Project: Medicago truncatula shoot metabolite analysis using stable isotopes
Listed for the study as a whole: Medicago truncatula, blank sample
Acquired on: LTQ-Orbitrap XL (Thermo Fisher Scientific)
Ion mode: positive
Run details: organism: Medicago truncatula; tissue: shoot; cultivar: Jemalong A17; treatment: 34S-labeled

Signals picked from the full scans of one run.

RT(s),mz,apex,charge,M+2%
394,843.284,2.9e5,-,-
394,286.113,2.3e5,-,-
394,231.134,2.1e5,-,-
394,576.225,1.7e5,-,-
394,418.155,1.5e5,-,-
394,427.131,1.5e5,-,-
394,506.348,1.2e5,-,-
394,160.048,1.2e5,-,-
394,198.097,1.2e5,-,-
394,269.087,1.1e5,-,-
394,441.119,1.1e5,-,-
394,282.081,1.1e5,-,-
394,800.303,1.0e5,-,-
394,444.171,1.0e5,-,-
396,160.097,6.3e5,1,12
396,195.088,3.9e5,-,-
396,238.092,3.1e5,-,-
396,202.082,3.0e5,-,-
396,503.208,2.6e5,-,-
396,162.076,2.4e5,-,-
396,400.181,2.4e5,-,-
396,476.197,2.3e5,1,-
396,504.192,2.1e5,-,-
396,270.061,1.6e5,-,-
396,465.181,1.3e5,-,-
396,292.125,1.0e5,-,-
396,116.073,9.4e4,-,-
397,644.261,4.8e5,1,-
397,417.171,4.5e5,1,-
397,649.216,4.4e5,1,-
397,461.172,3.1e5,1,-
397,569.229,2.9e5,-,-
397,105.055,2.8e5,-,-
397,443.162,2.2e5,-,-
397,627.234,2.0e5,-,-
397,665.190,1.9e5,-,-
397,447.171,1.7e5,-,-
397,986.377,1.3e5,-,-
397,345.150,1.2e5,-,-
397,148.097,1.1e5,-,-
397,211.552,1.0e5,-,-
397,145.061,9.8e4,-,-
397,418.192,9.6e4,-,-
399,153.076,6.1e5,1,-
399,175.108,2.2e5,-,-
399,272.113,1.6e5,-,-
399,672.255,1.3e5,-,-
399,219.097,9.4e4,-,-
401,205.118,6.6e5,-,-
401,204.086,4.7e5,-,-
401,187.108,2.3e5,-,-
401,157.097,2.2e5,-,-
401,117.055,1.2e5,-,-
401,322.149,1.0e5,-,-
402,139.058,5.7e5,-,-
402,447.182,3.2e5,1,-
402,491.183,2.0e5,-,-
402,190.118,1.9e5,-,-
402,679.226,1.6e5,-,-
402,244.079,1.4e5,-,-
402,305.134,1.3e5,-,-
402,260.053,1.3e5,-,-
402,252.070,1.0e5,-,-
404,143.081,2.9e5,-,-
404,485.198,1.3e5,-,-
404,134.045,1.2e5,-,-
404,132.077,1.0e5,-,-
405,215.018,3.4e5,-,-
405,199.044,3.1e5,-,-
405,170.056,1.3e5,-,-
405,134.064,1.0e5,-,-
405,522.203,9.9e4,-,-
407,138.058,5.7e5,-,-
407,110.060,5.6e5,-,-
407,138.050,4.6e5,-,-
407,138.059,4.6e5,-,-
407,176.011,4.5e5,-,-
407,160.037,4.0e5,-,-
407,139.052,3.4e5,-,-
407,138.048,2.8e5,-,-
407,138.047,2.2e5,-,-
407,138.062,2.1e5,-,-
407,138.045,2.1e5,-,-
407,138.064,1.6e5,-,-
407,138.072,1.6e5,-,-
407,138.070,1.5e5,-,-
407,138.077,1.4e5,-,-
407,138.044,1.4e5,-,-
407,138.033,1.3e5,-,-
407,138.041,1.2e5,-,-
407,152.070,1.2e5,-,-
407,138.075,1.2e5,-,-
407,138.039,1.2e5,-,-
407,138.073,1.1e5,-,-
407,138.036,1.1e5,-,-
407,138.069,1.1e5,-,-
407,200.550,1.0e5,-,-
409,306.048,3.8e5,-,-
409,239.114,1.9e5,-,-
409,329.144,1.7e5,-,-
409,167.091,1.7e5,-,-
410,312.130,2.0e5,-,-
410,242.077,1.2e5,-,-
410,160.097,1.0e5,-,-
410,351.126,1.0e5,-,-
412,175.107,6.4e5,-,-
412,299.160,5.2e5,1,-
412,224.076,4.8e5,1,-
412,445.193,3.2e5,-,-
412,118.086,2.9e5,-,-
412,335.095,2.7e5,-,-
412,445.166,1.2e5,-,-
412,489.167,9.7e4,-,-
413,195.088,3.9e5,-,-
413,221.077,2.7e5,-,-
413,189.039,2.4e5,-,-
413,471.096,1.8e5,-,-
413,277.103,1.6e5,-,-
413,173.042,1.2e5,-,-
413,533.182,1.0e5,-,-
415,224.059,2.6e5,-,-
415,225.060,1.4e5,-,-
415,125.986,1.3e5,-,-
417,207.050,6.7e5,1,-
417,240.034,5.1e5,-,-
417,147.065,3.8e5,-,-
417,255.097,3.6e5,-,-
417,306.129,3.5e5,1,-
417,272.088,2.9e5,-,-
417,197.090,2.3e5,-,-
417,238.038,2.3e5,-,-
417,131.118,1.7e5,-,-
417,112.076,1.7e5,-,-
417,143.034,1.6e5,-,-
417,129.102,1.5e5,-,-
417,517.224,1.5e5,-,-
417,213.064,1.5e5,-,-
417,161.056,1.4e5,-,-
417,161.526,1.4e5,-,-
417,205.093,1.1e5,-,-
417,244.034,1.1e5,-,-
418,457.116,5.1e5,-,-
418,473.081,3.6e5,-,-
418,232.129,1.8e5,-,-
418,237.044,1.8e5,-,-
418,384.150,1.4e5,-,-
420,324.165,6.2e5,-,-
420,129.055,5.9e5,-,-
420,203.103,5.7e5,-,-
420,284.124,4.6e5,1,-
420,211.081,2.4e5,-,-
420,206.102,1.5e5,-,-
420,332.155,1.5e5,-,-
420,154.536,1.3e5,-,-
420,286.113,9.4e4,-,-
421,349.110,4.7e5,-,-
421,365.084,4.3e5,-,-
421,313.150,2.2e5,-,-
421,200.044,2.2e5,-,-
421,399.081,2.1e5,-,-
421,443.107,2.1e5,-,-
421,203.053,1.8e5,-,-
421,223.055,1.5e5,-,-
421,414.045,1.2e5,-,-
421,166.084,1.1e5,-,-
421,446.177,1.0e5,-,-
421,219.026,9.7e4,-,-
423,228.171,5.2e5,-,-
423,445.102,4.6e5,-,-
423,471.208,4.6e5,-,-
423,263.053,4.5e5,-,-
423,119.070,3.9e5,-,-
423,354.024,3.6e5,-,-
423,245.060,3.2e5,-,-
423,212.075,3.1e5,-,-
423,212.113,2.9e5,-,-
423,235.092,2.7e5,-,-
423,431.187,2.5e5,-,-
423,170.033,2.3e5,-,-
423,145.099,2.1e5,-,-
423,272.113,2.1e5,-,-
423,112.050,1.8e5,-,-
423,475.188,1.8e5,-,-
423,489.113,1.5e5,-,-
423,425.176,1.4e5,-,-
423,446.187,1.3e5,-,-
423,210.079,1.2e5,-,-
423,111.044,1.0e5,-,-
423,126.066,1.0e5,-,-
424,662.214,6.7e5,1,-
424,291.130,6.6e5,-,-
424,282.100,6.5e5,-,-
424,151.060,6.5e5,-,-
424,403.134,6.4e5,1,-
424,118.086,6.3e5,-,-
424,503.208,6.0e5,-,-
424,353.155,5.6e5,-,-
424,101.060,5.6e5,-,-
424,300.129,5.6e5,-,-
424,167.092,5.5e5,-,-
